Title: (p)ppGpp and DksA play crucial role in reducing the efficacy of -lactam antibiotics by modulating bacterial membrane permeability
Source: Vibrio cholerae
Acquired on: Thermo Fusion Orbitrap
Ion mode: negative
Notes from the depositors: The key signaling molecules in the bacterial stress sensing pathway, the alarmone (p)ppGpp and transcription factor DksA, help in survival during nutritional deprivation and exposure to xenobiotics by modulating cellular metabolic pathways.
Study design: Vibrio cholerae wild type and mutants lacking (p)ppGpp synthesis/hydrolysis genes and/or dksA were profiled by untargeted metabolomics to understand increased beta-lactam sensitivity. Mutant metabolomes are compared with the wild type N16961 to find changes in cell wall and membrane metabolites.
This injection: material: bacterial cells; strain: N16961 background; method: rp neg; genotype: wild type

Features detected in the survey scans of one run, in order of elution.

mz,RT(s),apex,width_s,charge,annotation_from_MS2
215.165,599,1.6e5,5,-,C12H23O3-
468.237,599,1.4e5,7,-,
233.155,602,4.1e5,7,-,
295.138,604,6.2e4,16,1,
783.499,608,1.4e5,30,-,
283.138,608,1.2e5,9,-,C15H23O3S-
850.483,608,9.0e4,32,1,
313.239,608,8.8e4,7,-,
293.180,608,6.7e4,9,-,C14H29O4S-
772.467,608,3.8e4,32,1,
714.508,609,3.7e6,39,1,
747.510,609,5.3e4,36,-,
813.490,609,4.0e4,39,-,
241.181,611,9.8e4,5,-,
782.496,613,3.1e5,30,-,C40H74NNaO10P-
265.148,618,2.2e7,9,1,C12H26O4S [M-H]-
333.135,618,4.0e5,9,1,
350.126,618,8.8e4,9,-,
401.123,618,6.9e4,9,-,
980.664,618,3.9e4,9,1,
323.107,618,3.6e4,7,-,
307.159,620,3.7e4,7,-,
265.202,620,3.3e4,7,-,
481.257,622,7.9e4,16,1,LPG 16:1; C22H43O9P [M-H]-
250.145,624,2.2e5,5,-,
309.153,624,1.5e5,18,1,C17H25O3S-
425.251,624,4.6e4,5,-,
297.153,625,1.3e7,11,1,C16H25O3S-
365.140,625,3.2e5,11,1,C17H26NaO5S-
433.128,625,4.8e4,11,1,
276.161,627,4.6e5,5,-,
243.197,629,7.4e4,5,-,
267.197,631,8.2e4,5,-,
450.263,632,2.7e6,7,1,
297.244,632,5.8e4,7,-,
519.254,632,4.0e4,5,-,
722.495,632,4.0e4,75,-,
586.238,632,3.7e4,7,-,
473.283,634,5.4e4,14,1,
671.466,634,5.3e4,85,1,PA 34:2; C37H69O8P [M-H]-
